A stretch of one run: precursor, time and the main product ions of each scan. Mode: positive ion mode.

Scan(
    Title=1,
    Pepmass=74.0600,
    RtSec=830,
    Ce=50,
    mzs=np.array([46.0651, 74.0603]),
    intensities=np.array([999, 62])
)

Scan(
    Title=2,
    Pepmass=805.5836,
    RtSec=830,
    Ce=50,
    mzs=np.array([94.5744, 110.0716, 171.0909, 228.4256]),
    intensities=np.array([282, 999, 300, 389])
)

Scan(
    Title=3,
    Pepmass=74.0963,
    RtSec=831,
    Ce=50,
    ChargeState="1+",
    mzs=np.array([46.0651, 74.0964]),
    intensities=np.array([107, 999])
)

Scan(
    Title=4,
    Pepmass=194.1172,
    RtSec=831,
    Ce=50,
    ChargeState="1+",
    mzs=np.array([58.0651, 107.0495, 135.0440, 194.1174]),
    intensities=np.array([230, 220, 999, 630])
)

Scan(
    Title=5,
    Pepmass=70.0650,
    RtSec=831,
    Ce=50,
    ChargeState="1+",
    mzs=np.array([43.8681, 70.0651]),
    intensities=np.array([39, 999])
)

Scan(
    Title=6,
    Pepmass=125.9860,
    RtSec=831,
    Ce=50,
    mzs=np.array([84.9597, 108.0445]),
    intensities=np.array([513, 999])
)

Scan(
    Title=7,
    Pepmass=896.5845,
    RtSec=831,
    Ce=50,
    mzs=np.array([610.0405]),
    intensities=np.array([999])
)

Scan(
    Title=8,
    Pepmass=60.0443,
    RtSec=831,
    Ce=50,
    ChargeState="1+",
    mzs=np.array([42.0337, 43.0178, 49.8332, 60.0443]),
    intensities=np.array([31, 404, 10, 999])
)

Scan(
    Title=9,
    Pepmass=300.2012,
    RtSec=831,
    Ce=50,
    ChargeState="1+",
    mzs=np.array([55.8475, 69.4143, 70.3891, 89.0603, 146.9879]),
    intensities=np.array([928, 951, 831, 999, 806])
)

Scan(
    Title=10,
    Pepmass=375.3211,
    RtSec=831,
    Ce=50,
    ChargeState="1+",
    mzs=np.array([151.2920, 199.3896]),
    intensities=np.array([999, 891])
)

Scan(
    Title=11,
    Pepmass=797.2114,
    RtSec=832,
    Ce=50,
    mzs=np.array([655.3686, 759.4153]),
    intensities=np.array([999, 871])
)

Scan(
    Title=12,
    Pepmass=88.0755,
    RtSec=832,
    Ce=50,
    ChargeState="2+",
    mzs=np.array([43.0178, 45.6462, 70.0650, 88.0756, 98.0698, 130.1191]),
    intensities=np.array([191, 75, 482, 999, 75, 76])
)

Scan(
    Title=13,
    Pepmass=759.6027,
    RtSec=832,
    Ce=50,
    mzs=np.array([406.3810, 421.2895, 441.6890, 442.2530, 448.6324, 465.6807, 659.2767, 670.9054, 678.8355, 725.9245, 730.8047, 742.6459]),
    intensities=np.array([810, 798, 955, 801, 804, 958, 850, 871, 812, 902, 999, 770])
)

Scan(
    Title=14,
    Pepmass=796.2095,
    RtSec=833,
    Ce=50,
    mzs=np.array([84.0808, 86.0962, 110.0715, 120.0816, 193.1888, 273.3099, 398.7934, 634.4399]),
    intensities=np.array([694, 478, 999, 482, 391, 432, 389, 371])
)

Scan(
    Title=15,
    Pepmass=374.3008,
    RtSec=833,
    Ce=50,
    mzs=np.array([84.0430, 111.8752, 273.0776, 366.0300]),
    intensities=np.array([999, 937, 936, 992])
)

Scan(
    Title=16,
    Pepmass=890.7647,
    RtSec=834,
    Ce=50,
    mzs=np.array([427.2062, 456.0775, 467.1862, 553.3032, 598.3282, 654.3574, 767.4462, 772.4260, 791.4124, 795.4132, 866.5069]),
    intensities=np.array([236, 252, 222, 261, 247, 586, 999, 292, 408, 286, 365])
)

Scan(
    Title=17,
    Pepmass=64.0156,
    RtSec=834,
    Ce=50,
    mzs=np.array([41.6071, 44.6915, 47.6619, 54.0028]),
    intensities=np.array([901, 965, 999, 855])
)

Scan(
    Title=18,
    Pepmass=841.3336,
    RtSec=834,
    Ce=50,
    mzs=np.array([449.2454, 466.2765, 467.1913, 476.2625, 484.2914, 524.2563, 553.3123, 654.3607, 655.3680, 656.3828, 684.3781, 693.3886, 767.4424, 773.4214, 791.4133, 835.3952]),
    intensities=np.array([219, 258, 366, 266, 269, 278, 341, 910, 361, 296, 320, 315, 999, 343, 279, 279])
)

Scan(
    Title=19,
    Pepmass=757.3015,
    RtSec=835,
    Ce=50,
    mzs=np.array([757.6179, 757.8931, 1154.5844]),
    intensities=np.array([999, 827, 526])
)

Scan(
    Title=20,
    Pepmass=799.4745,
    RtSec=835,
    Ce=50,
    mzs=np.array([462.0905, 610.3104]),
    intensities=np.array([907, 999])
)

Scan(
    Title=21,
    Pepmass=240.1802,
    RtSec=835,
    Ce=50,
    mzs=np.array([67.3126, 70.4471, 70.8638, 91.2948, 92.4249, 94.3211, 119.3378, 130.3424, 148.8318, 172.1571]),
    intensities=np.array([969, 839, 888, 843, 807, 749, 791, 794, 839, 999])
)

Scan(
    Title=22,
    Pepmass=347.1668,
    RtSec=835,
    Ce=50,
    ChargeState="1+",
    mzs=np.array([70.0652, 112.0876, 158.0920, 175.1188, 221.0335, 232.1410, 269.1766, 324.1960, 347.1648]),
    intensities=np.array([999, 515, 619, 525, 453, 849, 431, 420, 580])
)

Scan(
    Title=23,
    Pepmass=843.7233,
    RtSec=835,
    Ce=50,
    mzs=np.array([843.9724, 907.1743, 1095.5453]),
    intensities=np.array([839, 999, 815])
)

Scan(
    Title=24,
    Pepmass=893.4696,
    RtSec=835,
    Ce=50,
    mzs=np.array([450.8965, 548.8691, 582.3076]),
    intensities=np.array([773, 851, 999])
)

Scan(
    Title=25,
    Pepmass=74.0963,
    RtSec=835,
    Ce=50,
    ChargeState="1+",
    mzs=np.array([46.0651, 74.0964]),
    intensities=np.array([108, 999])
)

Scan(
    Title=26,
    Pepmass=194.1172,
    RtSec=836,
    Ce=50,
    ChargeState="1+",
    mzs=np.array([58.0653, 107.0494, 125.8339, 135.0441, 194.1176]),
    intensities=np.array([321, 318, 107, 999, 623])
)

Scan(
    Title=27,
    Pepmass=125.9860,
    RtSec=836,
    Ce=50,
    mzs=np.array([58.9779, 84.9595, 108.0444]),
    intensities=np.array([348, 533, 999])
)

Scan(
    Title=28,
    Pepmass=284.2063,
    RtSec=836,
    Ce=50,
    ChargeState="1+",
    mzs=np.array([54.9837, 71.5951, 97.3787, 128.4803, 148.5164, 165.6584, 228.4275, 262.2497]),
    intensities=np.array([969, 820, 708, 932, 707, 897, 945, 999])
)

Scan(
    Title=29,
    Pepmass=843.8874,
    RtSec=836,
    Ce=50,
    mzs=np.array([843.6184, 1723.7556]),
    intensities=np.array([999, 744])
)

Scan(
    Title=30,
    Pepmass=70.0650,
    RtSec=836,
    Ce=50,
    mzs=np.array([50.0727, 70.0651]),
    intensities=np.array([89, 999])
)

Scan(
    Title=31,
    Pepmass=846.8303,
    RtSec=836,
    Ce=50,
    mzs=np.array([110.0712, 120.0810, 129.1022, 478.2624]),
    intensities=np.array([999, 188, 191, 78])
)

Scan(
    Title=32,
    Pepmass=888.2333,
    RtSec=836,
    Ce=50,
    mzs=np.array([110.0714, 139.5840, 281.5108, 828.7031]),
    intensities=np.array([999, 664, 755, 807])
)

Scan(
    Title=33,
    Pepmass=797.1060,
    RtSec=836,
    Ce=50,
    mzs=np.array([467.1907, 538.2196, 612.7023, 654.3611, 767.4384, 768.4384]),
    intensities=np.array([529, 475, 473, 999, 771, 594])
)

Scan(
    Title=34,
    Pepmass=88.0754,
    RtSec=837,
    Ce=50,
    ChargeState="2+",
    mzs=np.array([41.0693, 41.7887, 43.0178, 43.0541, 44.0494, 46.3086, 48.2237, 48.7267, 69.3599, 70.0651, 71.0491, 88.0755, 135.9456, 150.7103]),
    intensities=np.array([92, 78, 273, 107, 94, 95, 82, 98, 80, 599, 137, 999, 108, 90])
)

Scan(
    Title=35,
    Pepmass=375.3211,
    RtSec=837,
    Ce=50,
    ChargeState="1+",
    mzs=np.array([52.7852, 61.8684, 115.4881, 135.6549, 149.5967, 179.4750, 188.2879, 199.4312, 243.1671]),
    intensities=np.array([959, 823, 949, 962, 899, 916, 871, 937, 999])
)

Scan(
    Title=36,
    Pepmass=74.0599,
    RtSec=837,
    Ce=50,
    mzs=np.array([46.0651, 74.0601]),
    intensities=np.array([999, 62])
)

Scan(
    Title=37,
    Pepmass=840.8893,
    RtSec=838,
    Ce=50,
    mzs=np.array([433.1834, 530.2911, 599.1167, 654.3602, 767.4506]),
    intensities=np.array([327, 344, 357, 999, 901])
)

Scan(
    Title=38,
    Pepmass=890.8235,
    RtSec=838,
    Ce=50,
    mzs=np.array([405.2241, 412.2230, 467.1913, 530.2886, 538.2333, 553.3118, 623.3351, 637.3425, 654.3593, 656.3619, 670.3796, 679.3608, 749.4377, 763.4276, 767.4393, 769.4539, 772.4202, 808.4481, 820.4752, 854.4529, 866.5067]),
    intensities=np.array([190, 336, 255, 214, 345, 430, 223, 264, 912, 226, 230, 226, 288, 295, 999, 253, 218, 264, 246, 399, 612])
)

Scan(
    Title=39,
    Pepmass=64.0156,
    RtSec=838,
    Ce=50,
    mzs=np.array([40.5380, 40.6156, 42.0444, 45.6517, 46.4088, 47.3004, 49.3770, 50.0454, 51.6028, 51.6205, 52.6341, 53.2595, 54.7385, 54.9705, 57.6231, 58.3322, 58.4913, 59.4544, 62.3620]),
    intensities=np.array([852, 817, 773, 905, 890, 974, 846, 807, 999, 889, 925, 876, 842, 768, 848, 905, 846, 793, 864])
)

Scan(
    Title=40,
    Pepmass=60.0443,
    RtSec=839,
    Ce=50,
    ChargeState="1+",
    mzs=np.array([42.0337, 43.0178, 60.0443]),
    intensities=np.array([29, 364, 999])
)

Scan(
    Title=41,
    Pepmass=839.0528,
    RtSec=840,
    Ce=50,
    mzs=np.array([110.0714, 129.1020, 143.1136, 266.2446, 674.2623]),
    intensities=np.array([999, 376, 334, 359, 350])
)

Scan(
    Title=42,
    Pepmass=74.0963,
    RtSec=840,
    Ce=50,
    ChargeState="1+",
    mzs=np.array([46.0651, 74.0964]),
    intensities=np.array([103, 999])
)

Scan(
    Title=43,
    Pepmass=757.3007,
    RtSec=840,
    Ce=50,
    mzs=np.array([752.9114, 757.2924]),
    intensities=np.array([999, 913])
)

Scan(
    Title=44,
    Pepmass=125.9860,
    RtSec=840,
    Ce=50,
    mzs=np.array([40.7770, 41.1053, 74.5499, 84.9597, 108.0446]),
    intensities=np.array([559, 486, 515, 999, 891])
)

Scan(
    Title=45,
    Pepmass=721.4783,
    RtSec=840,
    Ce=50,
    mzs=np.array([870.2012, 1046.9591, 3212.4917]),
    intensities=np.array([999, 873, 980])
)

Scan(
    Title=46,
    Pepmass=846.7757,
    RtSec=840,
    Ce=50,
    mzs=np.array([454.6211, 474.2911, 580.9896, 644.7677]),
    intensities=np.array([940, 999, 895, 877])
)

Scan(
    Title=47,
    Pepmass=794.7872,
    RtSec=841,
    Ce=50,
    mzs=np.array([129.0517, 178.9653, 322.7846, 350.9952, 727.8051]),
    intensities=np.array([810, 999, 731, 761, 866])
)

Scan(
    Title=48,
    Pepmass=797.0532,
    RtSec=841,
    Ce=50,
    mzs=np.array([401.6957, 553.3072, 654.3671, 764.3589, 767.4405]),
    intensities=np.array([688, 999, 936, 851, 754])
)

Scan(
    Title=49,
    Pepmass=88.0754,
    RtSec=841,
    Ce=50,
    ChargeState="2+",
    mzs=np.array([43.0177, 54.1230, 70.0651, 73.6039, 88.0757, 108.7844, 124.0582]),
    intensities=np.array([170, 72, 499, 84, 999, 72, 74])
)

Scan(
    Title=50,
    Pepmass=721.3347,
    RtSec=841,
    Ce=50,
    mzs=np.array([458.2131]),
    intensities=np.array([999])
)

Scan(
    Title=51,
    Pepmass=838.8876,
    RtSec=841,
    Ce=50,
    mzs=np.array([110.0714, 115.2298, 123.5061, 129.1029, 143.3789, 228.4219, 334.8441]),
    intensities=np.array([999, 684, 631, 720, 747, 809, 730])
)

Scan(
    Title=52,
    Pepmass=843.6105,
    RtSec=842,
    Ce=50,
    mzs=np.array([543.0947, 552.0156, 604.7548]),
    intensities=np.array([794, 999, 822])
)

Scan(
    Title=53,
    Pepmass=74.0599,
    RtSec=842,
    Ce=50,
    mzs=np.array([46.0651, 74.0602]),
    intensities=np.array([999, 62])
)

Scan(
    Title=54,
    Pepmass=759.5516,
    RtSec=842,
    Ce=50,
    mzs=np.array([426.4290, 567.1056, 704.7336]),
    intensities=np.array([879, 999, 918])
)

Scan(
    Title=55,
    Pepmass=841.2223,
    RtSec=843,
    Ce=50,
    mzs=np.array([441.1964, 467.1851, 484.2836, 524.2426, 553.3050, 637.3286, 654.3616, 656.3722, 708.3606, 741.0822, 767.4445, 768.4412, 772.9191, 817.6181]),
    intensities=np.array([215, 295, 243, 242, 420, 478, 834, 256, 301, 266, 999, 372, 539, 282])
)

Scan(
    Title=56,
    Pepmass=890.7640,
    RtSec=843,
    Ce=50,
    mzs=np.array([400.1610, 427.7380, 441.1927, 445.2067, 466.2767, 524.2480, 553.3031, 625.3688, 637.3369, 654.3577, 693.3839, 693.8893, 736.3939, 767.4462, 768.4490, 772.9039, 773.4243, 813.4264, 866.5305]),
    intensities=np.array([492, 381, 613, 405, 394, 435, 564, 440, 354, 999, 439, 507, 349, 829, 514, 382, 411, 416, 445])
)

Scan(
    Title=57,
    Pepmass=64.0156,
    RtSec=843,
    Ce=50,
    mzs=np.array([45.4953]),
    intensities=np.array([999])
)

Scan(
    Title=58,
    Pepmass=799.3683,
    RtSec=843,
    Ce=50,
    mzs=np.array([1002.6082, 1082.5234, 1139.7570]),
    intensities=np.array([999, 868, 767])
)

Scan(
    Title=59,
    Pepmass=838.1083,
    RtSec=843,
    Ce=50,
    mzs=np.array([480.2875, 581.6141, 581.7242]),
    intensities=np.array([999, 900, 940])
)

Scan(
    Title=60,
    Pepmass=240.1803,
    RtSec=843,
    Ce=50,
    mzs=np.array([57.8960, 185.4131, 230.1275]),
    intensities=np.array([999, 929, 988])
)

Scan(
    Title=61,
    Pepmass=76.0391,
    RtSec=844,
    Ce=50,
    mzs=np.array([73.0105, 76.0391]),
    intensities=np.array([713, 999])
)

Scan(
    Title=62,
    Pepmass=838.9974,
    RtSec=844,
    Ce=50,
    mzs=np.array([110.0716, 120.0810, 137.1511, 320.9537, 402.8943, 555.9473, 573.0036]),
    intensities=np.array([999, 712, 691, 645, 795, 721, 593])
)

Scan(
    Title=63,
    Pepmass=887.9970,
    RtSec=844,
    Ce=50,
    mzs=np.array([182.8410, 228.4244]),
    intensities=np.array([878, 999])
)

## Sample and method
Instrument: Thermo Orbitrap Exploris 240
Run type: pooled QC
This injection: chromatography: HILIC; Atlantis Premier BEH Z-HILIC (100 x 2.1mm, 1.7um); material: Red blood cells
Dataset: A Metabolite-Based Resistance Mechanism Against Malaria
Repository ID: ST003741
